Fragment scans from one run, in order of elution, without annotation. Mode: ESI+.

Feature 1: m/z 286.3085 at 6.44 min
pic 286.3094 / 100.0 | pic 228.1113 / 20.1 | pic 207.2150 / 19.8 | pic 208.0142 / 19.8 | pic 269.2098 / 17.6 | pic 148.0607 / 16.4 | pic 89.0596 / 15.8 | pic 111.1152 / 15.5 | pic 269.3011 / 14.6 | pic 284.2683 / 13.7.

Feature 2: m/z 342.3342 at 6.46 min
pic 324.3279 / 100.0 | pic 327.2062 / 72.2 | pic 325.3319 / 47.5 | pic 163.0718 / 45.6 | pic 332.0874 / 38.6 | pic 301.1428 / 38.0 | pic 228.0123 / 36.7 | pic 258.8769 / 36.1 | pic 261.0597 / 33.5 | pic 307.3143 / 32.9.

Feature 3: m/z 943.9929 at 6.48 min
pic 944.0051 / 100.0 | pic 339.1597 / 66.9 | pic 301.1406 / 42.6 | pic 644.3663 / 41.9 | pic 443.1550 / 40.6 | pic 510.5498 / 37.2 | pic 569.6530 / 36.5 | pic 866.1977 / 33.8 | pic 223.0982 / 33.1 | pic 429.3787 / 31.8.

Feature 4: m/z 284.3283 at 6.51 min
pic 284.3274 / 100.0 | pic 247.2467 / 17.4 | pic 182.9354 / 12.9 | pic 209.9973 / 12.7 | pic 217.2608 / 12.0 | pic 109.9845 / 9.8 | pic 240.2359 / 9.6 | pic 268.2649 / 9.1 | pic 128.9850 / 8.7 | pic 243.0634 / 8.7.

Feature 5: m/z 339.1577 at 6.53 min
pic 339.1545 / 100.0 | pic 301.1358 / 19.9 | pic 97.1054 / 17.2 | pic 149.1295 / 16.9 | pic 297.1201 / 15.7 | pic 284.1144 / 14.6 | pic 213.1404 / 13.4 | pic 316.1520 / 13.1 | pic 176.0618 / 11.4 | pic 324.3231 / 10.6.

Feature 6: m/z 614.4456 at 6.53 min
pic 614.4543 / 100.0 | pic 227.1996 / 91.7 | pic 335.1239 / 51.8 | pic 597.4163 / 36.3 | pic 221.1370 / 30.3 | pic 141.1693 / 27.5 | pic 182.9704 / 27.5 | pic 337.2080 / 26.7 | pic 209.0334 / 25.9 | pic 301.1464 / 25.9.

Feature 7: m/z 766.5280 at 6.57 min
pic 766.5280 / 100.0 | pic 291.2323 / 49.4 | pic 175.0972 / 44.4 | pic 133.0850 / 34.3 | pic 177.1104 / 34.3 | pic 292.2342 / 25.0 | pic 247.2007 / 24.1 | pic 226.1252 / 21.9 | pic 131.0710 / 20.7 | pic 221.1813 / 20.7.

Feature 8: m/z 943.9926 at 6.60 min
pic 943.9809 / 100.0 | pic 304.7271 / 41.6 | pic 212.1373 / 40.4 | pic 227.1516 / 38.5 | pic 290.0795 / 34.8 | pic 241.1334 / 34.2 | pic 449.3703 / 33.5 | pic 639.4508 / 32.9 | pic 277.0948 / 32.3 | pic 700.0699 / 32.3.

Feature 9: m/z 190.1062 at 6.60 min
pic 130.0829 / 100.0 | pic 190.1076 / 91.9 | pic 130.1073 / 62.5 | pic 124.0859 / 57.1 | pic 143.1151 / 45.5 | pic 150.0655 / 42.8 | pic 150.0899 / 42.0 | pic 87.0432 / 36.6 | pic 121.9669 / 36.6 | pic 167.9645 / 33.0.

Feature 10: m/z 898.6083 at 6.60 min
pic 898.6056 / 100.0 | pic 221.1340 / 57.5 | pic 133.0872 / 54.9 | pic 177.1099 / 54.0 | pic 354.2198 / 44.2 | pic 604.1994 / 44.2 | pic 654.3712 / 43.4 | pic 324.3337 / 41.6 | pic 427.0505 / 41.6 | pic 285.1036 / 40.7.

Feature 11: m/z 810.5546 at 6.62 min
pic 810.5576 / 100.0 | pic 291.2324 / 59.3 | pic 133.0870 / 40.7 | pic 207.0120 / 22.7 | pic 187.1130 / 20.3 | pic 454.3056 / 20.1 | pic 131.0683 / 19.5 | pic 219.1225 / 19.2 | pic 794.5412 / 19.2 | pic 169.0868 / 18.9.

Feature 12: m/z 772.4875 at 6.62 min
pic 772.4845 / 100.0 | pic 165.0502 / 10.1 | pic 649.9138 / 9.6 | pic 473.9663 / 9.5 | pic 692.9399 / 9.5 | pic 435.2106 / 9.3 | pic 764.0323 / 9.2 | pic 326.1226 / 8.3 | pic 419.2361 / 8.3 | pic 624.3348 / 8.3.

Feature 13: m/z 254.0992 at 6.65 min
pic 172.0933 / 100.0 | pic 83.0868 / 44.2 | pic 211.1329 / 39.5 | pic 254.1020 / 38.1 | pic 194.0869 / 34.4 | pic 187.1212 / 30.7 | pic 149.1294 / 29.8 | pic 138.0734 / 27.4 | pic 239.1464 / 27.4 | pic 173.0969 / 26.5.

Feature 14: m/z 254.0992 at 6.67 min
pic 172.0976 / 100.0 | pic 254.0992 / 82.6 | pic 217.0851 / 28.6 | pic 225.2233 / 22.4 | pic 97.1034 / 21.6 | pic 133.0832 / 20.3 | pic 243.9258 / 20.3 | pic 112.0792 / 18.7 | pic 194.0089 / 18.7 | pic 139.1078 / 18.3.

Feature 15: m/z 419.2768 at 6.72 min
pic 419.2758 / 100.0 | pic 99.0840 / 13.2 | pic 403.3485 / 13.0 | pic 177.0839 / 12.1 | pic 251.0527 / 12.1 | pic 265.0738 / 11.5 | pic 382.3341 / 11.5 | pic 392.9838 / 11.5 | pic 294.1360 / 11.1 | pic 289.9473 / 10.7.

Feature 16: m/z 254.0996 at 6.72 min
pic 172.0945 / 100.0 | pic 254.0984 / 68.9 | pic 173.1028 / 50.4 | pic 210.9316 / 26.6 | pic 163.0794 / 25.8 | pic 195.0763 / 22.6 | pic 222.0246 / 22.6 | pic 170.9843 / 21.4 | pic 201.9917 / 21.4 | pic 116.9934 / 21.0.

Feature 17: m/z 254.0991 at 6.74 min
pic 254.1000 / 100.0 | pic 172.0983 / 60.4 | pic 239.1434 / 54.1 | pic 184.8953 / 45.9 | pic 181.1598 / 33.7 | pic 155.0596 / 30.2 | pic 173.1042 / 29.1 | pic 194.0753 / 27.3 | pic 97.9888 / 26.2 | pic 237.1861 / 26.2.

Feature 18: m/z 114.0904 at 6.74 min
pic 114.0910 / 100.0 | pic 111.0126 / 12.8.

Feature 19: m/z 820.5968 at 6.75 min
pic 820.5953 / 100.0 | pic 133.0863 / 20.8 | pic 803.5721 / 17.5 | pic 221.1362 / 15.8 | pic 89.0582 / 14.9 | pic 656.2490 / 12.9 | pic 147.1117 / 12.3 | pic 261.2204 / 12.3 | pic 737.4965 / 11.8 | pic 257.2529 / 11.4.

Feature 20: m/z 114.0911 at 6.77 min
pic 114.0905 / 100.0 | pic 114.0598 / 17.4.

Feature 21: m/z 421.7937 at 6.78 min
pic 329.1858 / 100.0 | pic 133.0846 / 57.9 | pic 393.2009 / 55.5 | pic 393.0117 / 53.0 | pic 333.1888 / 51.8 | pic 419.2770 / 51.8 | pic 232.1300 / 48.8 | pic 413.3108 / 46.3 | pic 327.2223 / 45.1 | pic 333.3494 / 44.5.

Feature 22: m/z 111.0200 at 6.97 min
pic 97.0280 / 100.0 | pic 102.0322 / 97.0 | pic 88.0214 / 85.1 | pic 97.0132 / 85.1 | pic 87.0098 / 77.6 | pic 100.0082 / 29.9 | pic 100.8669 / 17.9.

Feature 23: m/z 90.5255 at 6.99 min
pic 79.0182 / 100.0 | pic 88.0214 / 94.2 | pic 82.0806 / 55.0 | pic 88.5239 / 54.2.

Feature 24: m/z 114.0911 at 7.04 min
pic 114.0918 / 100.0 | pic 96.0796 / 11.4.

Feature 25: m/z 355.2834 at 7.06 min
pic 245.2242 / 100.0 | pic 331.3066 / 81.4 | pic 355.2787 / 64.8 | pic 263.2368 / 62.1 | pic 81.0733 / 50.3 | pic 156.1705 / 49.0 | pic 97.1014 / 47.6 | pic 276.6912 / 44.8 | pic 253.1770 / 44.1 | pic 227.1306 / 43.5.

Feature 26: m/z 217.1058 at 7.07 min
pic 217.1035 / 100.0 | pic 157.0736 / 45.0 | pic 158.1593 / 37.7 | pic 158.0768 / 35.8 | pic 156.9291 / 34.4 | pic 161.0726 / 27.8 | pic 109.1003 / 27.1 | pic 194.9708 / 22.5 | pic 115.9614 / 21.2 | pic 201.1225 / 19.2.

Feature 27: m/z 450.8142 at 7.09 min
pic 133.0841 / 100.0 | pic 89.0595 / 73.9 | pic 210.1124 / 69.1 | pic 442.3007 / 68.5 | pic 439.8203 / 66.1 | pic 351.1984 / 59.4 | pic 372.2256 / 48.5 | pic 340.2036 / 44.2 | pic 188.1051 / 43.6 | pic 80.9481 / 40.0.

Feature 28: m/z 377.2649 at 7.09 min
pic 195.1207 / 100.0 | pic 377.2599 / 53.6 | pic 330.1304 / 52.1 | pic 133.0831 / 49.3 | pic 293.1685 / 35.0 | pic 263.0902 / 33.6 | pic 269.9377 / 30.0 | pic 333.2366 / 30.0 | pic 319.1882 / 29.3 | pic 349.0383 / 29.3.

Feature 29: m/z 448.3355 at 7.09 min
pic 301.2184 / 100.0 | pic 442.2975 / 98.4 | pic 202.9223 / 64.0 | pic 254.1394 / 60.8 | pic 443.3015 / 57.6 | pic 375.2193 / 56.8 | pic 166.0887 / 55.2 | pic 188.1041 / 54.4 | pic 378.8786 / 52.0 | pic 439.8304 / 48.8.

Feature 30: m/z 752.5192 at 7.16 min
pic 752.5173 / 100.0 | pic 514.2895 / 25.9 | pic 282.9395 / 21.9 | pic 330.1414 / 21.5 | pic 749.5844 / 20.8 | pic 315.1877 / 20.1 | pic 235.0540 / 19.7 | pic 310.1227 / 19.7 | pic 113.1297 / 19.3 | pic 733.4102 / 19.3.

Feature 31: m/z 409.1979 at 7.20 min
pic 409.1974 / 100.0 | pic 303.1434 / 18.6 | pic 210.8567 / 16.6 | pic 285.1340 / 16.6 | pic 294.2556 / 15.3 | pic 301.2152 / 15.3 | pic 387.2008 / 14.3 | pic 344.2235 / 13.7 | pic 368.1869 / 13.4 | pic 133.0809 / 13.0.

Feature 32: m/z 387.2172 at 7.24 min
pic 148.9874 / 100.0 | pic 387.2156 / 27.6 | pic 237.9185 / 10.9 | pic 166.9962 / 10.0 | pic 251.1695 / 9.6 | pic 88.0364 / 9.5 | pic 170.0654 / 9.3 | pic 168.9939 / 7.4 | pic 187.0289 / 7.4 | pic 172.0909 / 7.3.

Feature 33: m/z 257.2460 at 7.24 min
pic 257.2487 / 100.0 | pic 89.0615 / 51.2 | pic 174.1074 / 29.0 | pic 198.0754 / 28.1 | pic 117.0881 / 26.3 | pic 137.0569 / 25.3 | pic 133.0833 / 24.4 | pic 153.1226 / 24.4 | pic 223.2142 / 22.6 | pic 156.0688 / 22.1.

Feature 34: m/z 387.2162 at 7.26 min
pic 148.9880 / 100.0 | pic 387.2196 / 50.6 | pic 166.9974 / 16.7 | pic 149.9894 / 14.1 | pic 149.0154 / 8.0 | pic 150.9889 / 7.1 | pic 257.2452 / 6.6 | pic 305.8456 / 6.0 | pic 126.0824 / 5.3 | pic 369.0532 / 5.2.

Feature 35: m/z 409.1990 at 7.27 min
pic 409.1980 / 100.0 | pic 391.3149 / 12.0 | pic 109.0754 / 9.7 | pic 133.1039 / 6.3 | pic 339.1013 / 6.0 | pic 322.2286 / 5.9 | pic 290.2150 / 5.8 | pic 239.2356 / 5.3 | pic 240.2668 / 5.3 | pic 377.3211 / 5.3.

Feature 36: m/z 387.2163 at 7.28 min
pic 148.9886 / 100.0 | pic 387.2194 / 43.6 | pic 254.1110 / 17.8 | pic 269.0273 / 16.5 | pic 367.3708 / 13.9 | pic 368.3087 / 13.6 | pic 347.9399 / 13.4 | pic 150.9801 / 13.1 | pic 166.9961 / 12.6 | pic 148.9644 / 11.4.

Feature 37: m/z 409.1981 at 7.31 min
pic 409.1985 / 100.0 | pic 351.8183 / 23.1 | pic 239.1034 / 18.5 | pic 171.0155 / 17.9 | pic 350.1386 / 17.9 | pic 173.0963 / 15.8 | pic 205.0916 / 15.2 | pic 393.2875 / 14.9 | pic 299.1004 / 14.3 | pic 365.8598 / 13.1.

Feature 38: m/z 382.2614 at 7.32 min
pic 239.2347 / 100.0 | pic 113.1297 / 67.9 | pic 175.1476 / 56.0 | pic 331.2258 / 55.0 | pic 257.2459 / 54.2 | pic 319.7106 / 52.3 | pic 338.3402 / 50.4 | pic 165.1653 / 49.5 | pic 321.2872 / 44.9 | pic 326.8267 / 43.1.

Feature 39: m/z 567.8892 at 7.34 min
pic 567.8947 / 100.0 | pic 539.4986 / 70.7 | pic 401.1838 / 67.9 | pic 353.2366 / 65.1 | pic 135.1205 / 64.2 | pic 403.2689 / 58.7 | pic 132.9961 / 55.0 | pic 124.0748 / 54.2 | pic 133.0906 / 53.2 | pic 172.0961 / 52.3.

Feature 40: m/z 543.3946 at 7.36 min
pic 535.3840 / 100.0 | pic 476.3152 / 67.5 | pic 339.1782 / 62.3 | pic 402.2635 / 57.9 | pic 541.3922 / 57.9 | pic 520.0262 / 56.2 | pic 205.0717 / 54.4 | pic 146.0888 / 51.8 | pic 398.2507 / 51.8 | pic 439.2511 / 51.8.

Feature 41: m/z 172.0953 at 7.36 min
pic 172.0938 / 100.0 | pic 130.9648 / 43.7 | pic 149.9414 / 42.3 | pic 114.0917 / 41.6 | pic 150.9753 / 40.8 | pic 116.9676 / 37.3 | pic 131.9505 / 35.9 | pic 127.9531 / 33.8 | pic 134.0366 / 33.8 | pic 146.0672 / 33.8.

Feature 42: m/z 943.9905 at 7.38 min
pic 941.6397 / 100.0 | pic 943.9851 / 25.6 | pic 396.1944 / 24.4 | pic 635.4308 / 17.2 | pic 941.8568 / 17.2 | pic 123.1135 / 16.7 | pic 929.5128 / 16.7 | pic 231.1751 / 14.7 | pic 367.1957 / 14.7 | pic 569.2928 / 14.4.

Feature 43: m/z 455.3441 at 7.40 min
pic 449.3142 / 100.0 | pic 232.1312 / 87.8 | pic 133.0851 / 78.7 | pic 89.0601 / 51.0 | pic 351.1964 / 46.1 | pic 175.0950 / 38.8 | pic 151.0999 / 35.9 | pic 124.0793 / 35.0 | pic 331.1861 / 35.0 | pic 107.0688 / 33.5.

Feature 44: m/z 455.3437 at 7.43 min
pic 351.1953 / 100.0 | pic 166.0914 / 66.1 | pic 124.1257 / 63.1 | pic 449.3126 / 53.2 | pic 264.1973 / 46.2 | pic 355.2945 / 43.8 | pic 340.7065 / 42.1 | pic 89.0634 / 39.8 | pic 144.0775 / 38.6 | pic 388.2497 / 38.6.

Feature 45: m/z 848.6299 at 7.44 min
pic 848.6275 / 100.0 | pic 133.0864 / 21.5 | pic 177.1117 / 15.6 | pic 117.0920 / 10.9 | pic 100.0480 / 10.7 | pic 831.6024 / 10.2 | pic 807.9884 / 10.1 | pic 515.2567 / 9.8 | pic 836.3235 / 9.8 | pic 353.2253 / 9.2.

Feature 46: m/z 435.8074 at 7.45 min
pic 417.3377 / 100.0 | pic 381.3119 / 51.3 | pic 83.0869 / 50.0 | pic 125.1310 / 46.8 | pic 375.8474 / 46.1 | pic 427.2974 / 45.5 | pic 230.1546 / 44.8 | pic 254.1395 / 44.2 | pic 318.1963 / 44.2 | pic 427.3300 / 44.2.

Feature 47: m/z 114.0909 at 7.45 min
pic 114.0916 / 100.0 | pic 114.0556 / 12.7.

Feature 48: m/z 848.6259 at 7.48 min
pic 117.0902 / 100.0 | pic 848.6314 / 64.5 | pic 807.9824 / 45.4 | pic 520.1487 / 43.4 | pic 118.0904 / 42.1 | pic 193.1543 / 41.5 | pic 319.1103 / 41.5 | pic 511.6556 / 38.2 | pic 177.1089 / 37.5 | pic 341.0442 / 37.5.

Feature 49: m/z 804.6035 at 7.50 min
pic 804.6046 / 100.0 | pic 177.1124 / 54.5 | pic 424.1838 / 39.7 | pic 309.1956 / 34.4 | pic 293.1584 / 31.2 | pic 787.5607 / 31.2 | pic 113.1318 / 30.7 | pic 579.3350 / 30.2 | pic 259.1745 / 28.1 | pic 137.8329 / 27.5.

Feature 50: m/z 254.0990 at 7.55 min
pic 172.0955 / 100.0 | pic 254.1023 / 72.4 | pic 168.0801 / 32.2 | pic 173.0993 / 26.4 | pic 80.9480 / 24.7 | pic 87.0413 / 23.9 | pic 83.0850 / 23.0 | pic 210.0950 / 23.0 | pic 147.1164 / 20.9 | pic 195.0790 / 20.9.

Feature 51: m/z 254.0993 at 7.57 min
pic 172.0980 / 100.0 | pic 254.1028 / 69.4 | pic 172.1194 / 60.6 | pic 129.8239 / 48.2 | pic 237.2196 / 31.2 | pic 210.1095 / 29.4 | pic 213.0995 / 29.4 | pic 186.1163 / 26.5 | pic 219.2077 / 24.7 | pic 239.1463 / 19.4.

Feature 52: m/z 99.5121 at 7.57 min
pic 98.0085 / 100.0 | pic 97.0308 / 62.2 | pic 88.0307 / 38.5.

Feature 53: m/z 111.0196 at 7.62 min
pic 88.0066 / 100.0 | pic 82.0194 / 87.8 | pic 101.0088 / 82.4 | pic 97.0074 / 81.1 | pic 100.0145 / 77.0 | pic 97.0485 / 51.3 | pic 111.0190 / 51.3.

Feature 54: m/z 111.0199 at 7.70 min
pic 111.0210 / 100.0 | pic 109.0159 / 86.2 | pic 106.0181 / 55.8 | pic 100.0120 / 53.6 | pic 97.0082 / 52.2 | pic 88.0047 / 50.0 | pic 102.0282 / 47.8 | pic 88.0219 / 46.4 | pic 107.0070 / 43.5 | pic 91.0100 / 42.7.

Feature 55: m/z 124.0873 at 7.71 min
pic 124.0872 / 100.0 | pic 117.0471 / 11.5.

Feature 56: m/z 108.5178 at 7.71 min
pic 98.0135 / 100.0 | pic 89.0127 / 92.1 | pic 97.0269 / 82.9.

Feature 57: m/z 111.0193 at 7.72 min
pic 98.9653 / 100.0 | pic 100.0136 / 92.9 | pic 107.0131 / 60.0 | pic 93.9346 / 56.4 | pic 88.0009 / 52.9 | pic 100.9348 / 27.1.

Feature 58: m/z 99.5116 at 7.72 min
pic 97.0083 / 100.0 | pic 88.0214 / 88.4 | pic 98.0085 / 78.3 | pic 80.9338 / 37.7.

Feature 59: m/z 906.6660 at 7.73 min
pic 906.6769 / 100.0 | pic 89.0746 / 40.2 | pic 133.0849 / 31.7 | pic 333.2039 / 24.9 | pic 833.9216 / 24.9 | pic 902.6225 / 24.9 | pic 203.1262 / 22.1 | pic 255.2656 / 21.7 | pic 359.0172 / 21.7 | pic 343.3164 / 21.3.

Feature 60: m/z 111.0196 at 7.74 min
pic 97.0270 / 100.0 | pic 111.0182 / 97.1 | pic 88.0234 / 82.7 | pic 103.9954 / 81.7 | pic 100.0332 / 77.9 | pic 109.0160 / 76.9 | pic 98.0046 / 61.5 | pic 97.9554 / 60.6 | pic 87.0061 / 52.9 | pic 100.0083 / 52.9.

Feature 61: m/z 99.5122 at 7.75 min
pic 97.0104 / 100.0 | pic 80.9767 / 48.0 | pic 81.0698 / 44.1 | pic 97.0329 / 44.1 | pic 78.9945 / 38.2.

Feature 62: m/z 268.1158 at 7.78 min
pic 186.1123 / 100.0 | pic 242.1131 / 54.5 | pic 256.1465 / 54.5 | pic 172.0988 / 48.8 | pic 250.8010 / 41.5 | pic 204.1761 / 39.0 | pic 153.1644 / 35.8 | pic 251.9167 / 32.5 | pic 139.1102 / 31.7 | pic 233.1956 / 30.1.

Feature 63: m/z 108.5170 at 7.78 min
pic 98.5091 / 100.0 | pic 108.5156 / 95.7 | pic 98.0125 / 94.2 | pic 86.5025 / 81.2 | pic 99.5120 / 81.2.

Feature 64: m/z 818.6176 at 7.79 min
pic 818.6158 / 100.0 | pic 424.2126 / 41.6 | pic 133.0846 / 34.4 | pic 125.1321 / 24.4 | pic 547.3253 / 20.3 | pic 178.1145 / 19.7 | pic 300.2980 / 19.4 | pic 802.5971 / 19.4 | pic 273.1513 / 18.1 | pic 89.0596 / 17.8.

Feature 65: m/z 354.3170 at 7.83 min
pic 331.2983 / 100.0 | pic 284.8383 / 74.2 | pic 290.2452 / 69.9 | pic 313.2924 / 65.6 | pic 301.2010 / 64.5 | pic 131.0863 / 63.5 | pic 339.2365 / 60.2 | pic 178.1329 / 58.1 | pic 113.0768 / 54.8 | pic 181.1410 / 53.8.

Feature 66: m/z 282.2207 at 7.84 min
pic 282.2212 / 100.0 | pic 227.8653 / 13.6 | pic 265.2484 / 12.6 | pic 85.1140 / 12.2 | pic 211.1367 / 12.2 | pic 208.1462 / 12.0 | pic 113.9919 / 11.5 | pic 210.1253 / 11.5 | pic 166.0888 / 11.3 | pic 200.1230 / 11.3.

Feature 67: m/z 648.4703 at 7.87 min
pic 648.4738 / 100.0 | pic 313.1581 / 9.5 | pic 645.5591 / 8.1 | pic 645.5239 / 7.4 | pic 383.2988 / 6.6 | pic 121.0991 / 6.5 | pic 639.9283 / 6.5 | pic 342.0912 / 6.3 | pic 103.0750 / 6.1 | pic 269.0990 / 6.1.

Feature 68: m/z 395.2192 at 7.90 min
pic 372.2014 / 100.0 | pic 349.1840 / 99.6 | pic 331.1828 / 92.4 | pic 367.2016 / 84.9 | pic 395.2220 / 53.8 | pic 158.9949 / 49.8 | pic 353.2852 / 46.7 | pic 241.0715 / 44.0 | pic 356.1878 / 37.8 | pic 374.1967 / 37.3.

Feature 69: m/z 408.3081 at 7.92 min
pic 250.1821 / 100.0 | pic 221.1695 / 85.9 | pic 387.2127 / 72.7 | pic 150.1240 / 61.1 | pic 191.1757 / 58.7 | pic 269.1774 / 56.2 | pic 249.1006 / 53.7 | pic 236.1601 / 50.4 | pic 81.0197 / 47.9 | pic 248.1603 / 47.9.

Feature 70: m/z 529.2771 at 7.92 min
pic 529.2788 / 100.0 | pic 203.1830 / 14.0 | pic 449.3430 / 13.6 | pic 239.1465 / 12.7 | pic 153.0856 / 12.4 | pic 479.3526 / 10.3 | pic 525.1887 / 10.2 | pic 193.1018 / 9.6 | pic 422.3599 / 9.4 | pic 221.9240 / 9.0.

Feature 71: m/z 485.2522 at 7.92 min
pic 485.2498 / 100.0 | pic 405.3727 / 70.9 | pic 405.3481 / 56.7 | pic 483.3520 / 44.0 | pic 351.2853 / 41.1 | pic 406.3486 / 41.1 | pic 254.1047 / 40.4 | pic 107.9675 / 39.7 | pic 216.1255 / 39.7 | pic 313.2602 / 38.3.

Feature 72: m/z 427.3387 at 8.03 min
pic 427.3327 / 100.0 | pic 153.1028 / 18.3 | pic 404.8671 / 18.3 | pic 173.0780 / 17.1 | pic 342.8711 / 16.3 | pic 260.2156 / 15.8 | pic 297.9326 / 14.8 | pic 425.3243 / 14.6 | pic 107.0852 / 14.3 | pic 136.1205 / 14.3.

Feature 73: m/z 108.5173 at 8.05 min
pic 97.0105 / 100.0 | pic 88.0066 / 96.6 | pic 98.0091 / 93.2 | pic 100.0103 / 79.7 | pic 106.0387 / 30.5 | pic 98.8883 / 27.1.

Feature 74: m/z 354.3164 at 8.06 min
pic 331.3040 / 100.0 | pic 354.3123 / 91.6 | pic 130.0462 / 52.7 | pic 125.0733 / 48.9 | pic 111.1154 / 48.1 | pic 184.8873 / 48.1 | pic 337.1093 / 47.3 | pic 99.0619 / 46.6 | pic 174.1573 / 43.5 | pic 75.0244 / 42.7.

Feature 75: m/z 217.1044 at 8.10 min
pic 217.1036 / 100.0 | pic 158.0823 / 71.2 | pic 172.0986 / 42.5 | pic 199.1033 / 40.5 | pic 174.0967 / 37.9 | pic 183.9989 / 34.0 | pic 133.9721 / 33.3 | pic 130.9999 / 30.7 | pic 175.9587 / 30.1 | pic 171.8327 / 25.5.

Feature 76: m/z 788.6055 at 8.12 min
pic 788.6066 / 100.0 | pic 175.1344 / 31.6 | pic 177.1104 / 26.9 | pic 691.4970 / 25.6 | pic 318.2017 / 23.1 | pic 166.0094 / 22.5 | pic 90.0642 / 20.9 | pic 693.4844 / 19.2 | pic 283.1902 / 19.0 | pic 89.0596 / 18.4.

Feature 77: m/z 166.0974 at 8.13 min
pic 166.1000 / 100.0 | pic 148.0866 / 49.3 | pic 124.0862 / 35.7 | pic 125.0243 / 34.3 | pic 119.0472 / 31.9 | pic 124.0460 / 26.1 | pic 107.0626 / 25.6 | pic 125.0842 / 20.3.

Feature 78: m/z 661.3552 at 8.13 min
pic 661.3502 / 100.0 | pic 541.4050 / 40.4 | pic 221.0719 / 22.1 | pic 214.1425 / 21.5 | pic 227.2086 / 18.9 | pic 536.1515 / 18.9 | pic 158.9678 / 18.6 | pic 222.2735 / 18.6 | pic 623.3171 / 18.0 | pic 153.0881 / 17.7.

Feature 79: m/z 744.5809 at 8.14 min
pic 744.5799 / 100.0 | pic 647.4729 / 23.5 | pic 133.0839 / 17.4 | pic 89.0708 / 15.3 | pic 727.5582 / 15.0 | pic 283.2604 / 13.7 | pic 225.2573 / 13.3 | pic 247.0872 / 10.7 | pic 184.8899 / 9.8 | pic 289.2302 / 9.7.

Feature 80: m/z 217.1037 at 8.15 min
pic 217.1075 / 100.0 | pic 158.0804 / 45.3 | pic 80.9481 / 30.1 | pic 187.1184 / 17.9 | pic 176.1065 / 15.9 | pic 153.0905 / 13.5 | pic 169.9720 / 13.5 | pic 189.1170 / 13.5 | pic 211.8189 / 11.2 | pic 200.0104 / 6.1.

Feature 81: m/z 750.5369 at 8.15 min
pic 750.5397 / 100.0 | pic 676.5595 / 16.2 | pic 743.0617 / 15.5 | pic 117.0912 / 15.1 | pic 675.1538 / 14.6 | pic 302.1507 / 13.9 | pic 389.7708 / 12.9 | pic 496.8444 / 12.9 | pic 573.2741 / 12.7 | pic 629.4780 / 12.5.

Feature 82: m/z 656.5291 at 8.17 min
pic 656.5229 / 100.0 | pic 133.0867 / 29.6 | pic 639.4954 / 26.7 | pic 304.2343 / 15.8 | pic 137.1336 / 15.6 | pic 226.0503 / 13.6 | pic 314.9193 / 13.6 | pic 101.0966 / 12.6 | pic 117.0924 / 12.6 | pic 329.3036 / 12.3.

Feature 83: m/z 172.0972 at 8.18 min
pic 172.0943 / 100.0 | pic 130.9475 / 26.0 | pic 135.9245 / 24.2.

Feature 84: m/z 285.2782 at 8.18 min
pic 155.0372 / 100.0 | pic 263.8872 / 89.5 | pic 154.1351 / 88.2 | pic 218.1436 / 81.6 | pic 246.0601 / 81.6 | pic 89.0577 / 75.0 | pic 103.0750 / 72.4 | pic 249.1067 / 72.4 | pic 127.1112 / 69.8 | pic 80.9463 / 67.1.

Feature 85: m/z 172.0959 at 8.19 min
pic 87.0429 / 100.0 | pic 130.9651 / 66.1 | pic 119.0819 / 55.1 | pic 172.0955 / 52.5 | pic 88.0457 / 50.8 | pic 153.9600 / 46.6 | pic 155.9769 / 46.6 | pic 153.9354 / 31.3.

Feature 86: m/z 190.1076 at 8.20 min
pic 87.0447 / 100.0 | pic 190.1101 / 87.4 | pic 130.0882 / 74.8 | pic 108.0522 / 52.7 | pic 157.0886 / 51.2 | pic 174.0890 / 41.7 | pic 171.9918 / 37.0 | pic 174.0522 / 33.1 | pic 175.9694 / 33.1 | pic 165.9607 / 29.1.

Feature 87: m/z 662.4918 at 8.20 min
pic 662.4896 / 100.0 | pic 175.1318 / 14.1 | pic 508.6158 / 11.0 | pic 136.0487 / 10.6 | pic 660.0841 / 9.8 | pic 118.0947 / 9.7 | pic 211.0905 / 9.7 | pic 605.3091 / 8.8 | pic 151.0534 / 8.7 | pic 603.9454 / 8.5.

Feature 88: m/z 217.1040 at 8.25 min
pic 217.1031 / 100.0 | pic 80.9481 / 23.6 | pic 134.0826 / 20.9 | pic 158.0818 / 20.2 | pic 133.9330 / 18.2 | pic 136.0858 / 18.2 | pic 150.9312 / 17.1 | pic 175.1160 / 16.3 | pic 191.0355 / 16.3 | pic 151.9391 / 6.2.

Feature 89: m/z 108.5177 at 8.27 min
pic 98.0100 / 100.0 | pic 101.0087 / 50.0 | pic 100.0122 / 44.1 | pic 97.0113 / 40.7.

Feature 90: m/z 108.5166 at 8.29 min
pic 99.5147 / 100.0 | pic 89.0071 / 83.3 | pic 108.5149 / 81.8 | pic 98.0144 / 78.8.

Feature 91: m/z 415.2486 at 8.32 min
pic 148.9884 / 100.0 | pic 415.2473 / 71.2 | pic 396.4289 / 21.9 | pic 167.0022 / 17.8 | pic 399.7915 / 17.5 | pic 407.6601 / 17.5 | pic 165.1346 / 17.3 | pic 378.4093 / 16.4 | pic 150.9852 / 16.2 | pic 147.1190 / 15.9.

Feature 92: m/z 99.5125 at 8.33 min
pic 89.0015 / 100.0 | pic 88.0066 / 86.0 | pic 84.0883 / 84.2 | pic 95.0148 / 45.6.

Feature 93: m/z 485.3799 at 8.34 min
pic 254.0950 / 100.0 | pic 272.6981 / 81.7 | pic 149.0979 / 73.1 | pic 178.1411 / 65.6 | pic 441.3075 / 65.6 | pic 114.1426 / 62.4 | pic 177.1131 / 62.4 | pic 108.0914 / 61.3 | pic 310.8302 / 61.3 | pic 158.9954 / 58.1.

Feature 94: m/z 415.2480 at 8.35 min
pic 148.9881 / 100.0 | pic 415.2479 / 59.6 | pic 396.4245 / 18.7 | pic 146.0071 / 12.3 | pic 248.0946 / 11.3 | pic 89.0597 / 10.3 | pic 201.0155 / 10.1 | pic 413.2905 / 9.9 | pic 413.3835 / 9.9 | pic 173.0781 / 9.3.

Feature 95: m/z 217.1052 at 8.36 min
pic 217.1048 / 100.0 | pic 101.0615 / 23.8 | pic 90.9750 / 23.4 | pic 158.0844 / 23.4 | pic 133.9308 / 22.1 | pic 172.0961 / 22.1 | pic 194.9626 / 21.7 | pic 158.1093 / 18.3 | pic 192.9610 / 17.9 | pic 170.1302 / 16.6.

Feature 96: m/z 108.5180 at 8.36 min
pic 108.5172 / 100.0 | pic 97.0094 / 82.0.

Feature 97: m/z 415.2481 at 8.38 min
pic 148.9875 / 100.0 | pic 415.2422 / 38.4 | pic 341.8779 / 18.2 | pic 396.4236 / 18.2 | pic 147.1526 / 14.7 | pic 413.2556 / 14.7 | pic 95.0845 / 14.5 | pic 381.2737 / 13.5 | pic 129.0121 / 13.3 | pic 413.3387 / 13.3.

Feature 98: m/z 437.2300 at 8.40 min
pic 437.2307 / 100.0 | pic 212.0852 / 9.7 | pic 170.9921 / 8.2 | pic 225.2502 / 7.9 | pic 241.2291 / 7.7 | pic 215.0076 / 7.3 | pic 373.2083 / 6.9 | pic 407.2547 / 6.0 | pic 323.1784 / 5.8 | pic 395.2180 / 5.7.

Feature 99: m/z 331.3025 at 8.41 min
pic 331.3029 / 100.0 | pic 329.2354 / 35.9 | pic 149.0576 / 28.2 | pic 89.0502 / 26.1 | pic 95.0109 / 23.9 | pic 77.0070 / 22.2 | pic 161.1382 / 21.8 | pic 329.1522 / 21.4 | pic 313.2946 / 20.9 | pic 329.1848 / 20.1.

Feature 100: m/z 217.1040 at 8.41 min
pic 217.1051 / 100.0 | pic 86.0612 / 45.5 | pic 158.0763 / 34.7 | pic 201.1112 / 34.7 | pic 151.9391 / 34.1 | pic 156.9890 / 32.9 | pic 202.1217 / 32.9 | pic 157.1210 / 31.1 | pic 101.0627 / 29.9 | pic 130.9999 / 29.3.

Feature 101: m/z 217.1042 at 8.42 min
pic 217.1075 / 100.0 | pic 164.1373 / 24.1 | pic 135.9259 / 23.6 | pic 200.0415 / 22.6 | pic 151.9441 / 17.5 | pic 173.1173 / 6.6 | pic 160.8911 / 2.8.

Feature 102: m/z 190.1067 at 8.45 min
pic 87.0474 / 100.0 | pic 178.0880 / 54.6 | pic 133.0741 / 52.1 | pic 149.0761 / 46.2 | pic 130.0892 / 39.5 | pic 87.0265 / 38.6 | pic 115.9658 / 37.8 | pic 173.0763 / 25.2 | pic 132.0966 / 10.9.

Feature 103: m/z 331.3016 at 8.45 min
pic 331.2986 / 100.0 | pic 329.2498 / 53.7 | pic 297.2708 / 45.8 | pic 308.8980 / 36.2 | pic 95.0225 / 35.6 | pic 167.1203 / 35.0 | pic 242.9272 / 31.6 | pic 272.1699 / 30.5 | pic 267.2273 / 29.9 | pic 193.0687 / 26.6.

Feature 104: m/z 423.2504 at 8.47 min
pic 395.2294 / 100.0 | pic 170.9910 / 94.6 | pic 156.9800 / 73.1 | pic 400.2316 / 73.1 | pic 185.0114 / 65.8 | pic 361.2209 / 63.8 | pic 191.0035 / 62.4 | pic 379.2131 / 57.0 | pic 115.1154 / 56.4 | pic 145.0162 / 54.3.

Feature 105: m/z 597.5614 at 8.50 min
pic 597.5624 / 100.0 | pic 595.5287 / 21.2 | pic 108.0874 / 19.1 | pic 251.0908 / 17.5 | pic 309.2343 / 17.5 | pic 596.0479 / 17.5 | pic 587.9127 / 17.3 | pic 131.0683 / 17.0 | pic 283.2687 / 16.7 | pic 438.2438 / 16.7.

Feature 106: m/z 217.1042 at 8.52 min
pic 217.1042 / 100.0 | pic 158.0819 / 19.6 | pic 192.9665 / 16.5 | pic 177.0920 / 15.9 | pic 151.9368 / 15.6 | pic 181.0636 / 15.6 | pic 133.9285 / 14.7 | pic 98.9614 / 12.2 | pic 153.1570 / 12.2 | pic 172.0909 / 11.6.

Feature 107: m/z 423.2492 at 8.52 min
pic 395.2279 / 100.0 | pic 173.0101 / 76.0 | pic 191.0219 / 67.4 | pic 361.2024 / 63.6 | pic 111.1216 / 60.4 | pic 377.3251 / 60.4 | pic 400.2347 / 56.6 | pic 397.2478 / 55.0 | pic 211.0646 / 52.0 | pic 398.2350 / 52.0.

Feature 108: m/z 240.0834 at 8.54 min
pic 240.0835 / 100.0 | pic 172.0969 / 61.0 | pic 220.0357 / 33.7 | pic 85.1012 / 31.6 | pic 183.0941 / 30.5 | pic 96.0933 / 28.4 | pic 214.0642 / 27.4 | pic 121.0838 / 24.7 | pic 200.0077 / 21.6 | pic 158.0818 / 21.1.

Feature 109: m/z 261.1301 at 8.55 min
pic 261.1289 / 100.0 | pic 91.0252 / 47.6 | pic 203.0271 / 45.7 | pic 190.0943 / 42.1 | pic 249.1571 / 40.8 | pic 116.0728 / 32.9 | pic 213.1490 / 29.3 | pic 236.9657 / 25.6 | pic 107.0831 / 24.4 | pic 186.1246 / 21.3.

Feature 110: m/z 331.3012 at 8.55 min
pic 331.3042 / 100.0 | pic 149.0566 / 62.4 | pic 313.2957 / 41.9 | pic 217.0441 / 36.5 | pic 131.0978 / 33.9 | pic 193.0824 / 31.7 | pic 329.2361 / 31.7 | pic 167.1743 / 30.6 | pic 147.0852 / 29.6 | pic 134.9980 / 29.0.

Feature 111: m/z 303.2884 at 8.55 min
pic 163.0897 / 100.0 | pic 113.0579 / 93.8 | pic 301.2116 / 92.2 | pic 89.9926 / 87.5 | pic 231.2113 / 84.4 | pic 111.1132 / 82.8 | pic 267.0778 / 82.8 | pic 167.1074 / 81.2 | pic 192.8698 / 81.2 | pic 145.0119 / 79.7.

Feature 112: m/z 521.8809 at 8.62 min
pic 214.1566 / 100.0 | pic 177.1104 / 72.2 | pic 441.3451 / 55.0 | pic 495.1490 / 51.7 | pic 115.1089 / 48.9 | pic 381.3209 / 46.7 | pic 173.1506 / 45.0 | pic 95.0148 / 42.2 | pic 232.1978 / 39.5 | pic 381.3528 / 37.8.

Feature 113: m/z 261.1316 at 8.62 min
pic 261.1315 / 100.0 | pic 198.9800 / 25.9 | pic 184.0044 / 17.3 | pic 135.0073 / 17.0 | pic 237.1647 / 15.2 | pic 259.1905 / 14.3 | pic 123.0848 / 13.1 | pic 243.0883 / 12.8 | pic 101.0587 / 11.0 | pic 200.1286 / 9.5.

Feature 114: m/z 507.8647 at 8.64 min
pic 499.3490 / 100.0 | pic 210.1165 / 54.4 | pic 89.0623 / 50.3 | pic 329.6864 / 49.7 | pic 133.0970 / 47.6 | pic 254.8658 / 44.9 | pic 318.1628 / 44.9 | pic 232.1251 / 43.5 | pic 362.7145 / 43.5 | pic 117.1074 / 42.2.

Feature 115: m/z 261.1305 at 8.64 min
pic 261.1305 / 100.0 | pic 80.9481 / 29.5 | pic 126.0668 / 25.3 | pic 160.0795 / 24.0 | pic 230.9847 / 23.5 | pic 242.9395 / 22.6 | pic 244.0842 / 22.1 | pic 201.1423 / 20.3 | pic 130.0892 / 16.6 | pic 77.0507 / 2.8.

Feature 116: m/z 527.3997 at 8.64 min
pic 395.2256 / 100.0 | pic 190.8982 / 93.7 | pic 133.0832 / 88.2 | pic 202.9989 / 80.9 | pic 124.0792 / 62.7 | pic 183.1372 / 60.9 | pic 193.1515 / 60.9 | pic 464.7589 / 58.2 | pic 525.2889 / 54.5 | pic 199.0698 / 50.9.

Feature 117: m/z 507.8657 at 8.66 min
pic 265.1710 / 100.0 | pic 358.7877 / 98.6 | pic 505.3525 / 98.6 | pic 497.8864 / 94.3 | pic 464.2746 / 90.0 | pic 477.8434 / 88.6 | pic 381.3204 / 85.7 | pic 439.1927 / 85.7 | pic 500.3468 / 85.7 | pic 235.1217 / 84.3.

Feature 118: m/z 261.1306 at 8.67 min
pic 261.1325 / 100.0 | pic 87.0450 / 18.4 | pic 150.9557 / 16.8 | pic 152.0641 / 16.0 | pic 190.0860 / 15.5 | pic 203.0923 / 14.4 | pic 245.1755 / 14.2 | pic 183.0780 / 13.6 | pic 161.0650 / 13.4 | pic 218.1173 / 12.8.

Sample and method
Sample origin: Homo sapiens
MS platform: maXis
Clinical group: healthy
Material: skin swab, Foot
Treatment: personal products before study
Method: C18 positive ESI, maXis Q-TOF
Time: week 0
Title: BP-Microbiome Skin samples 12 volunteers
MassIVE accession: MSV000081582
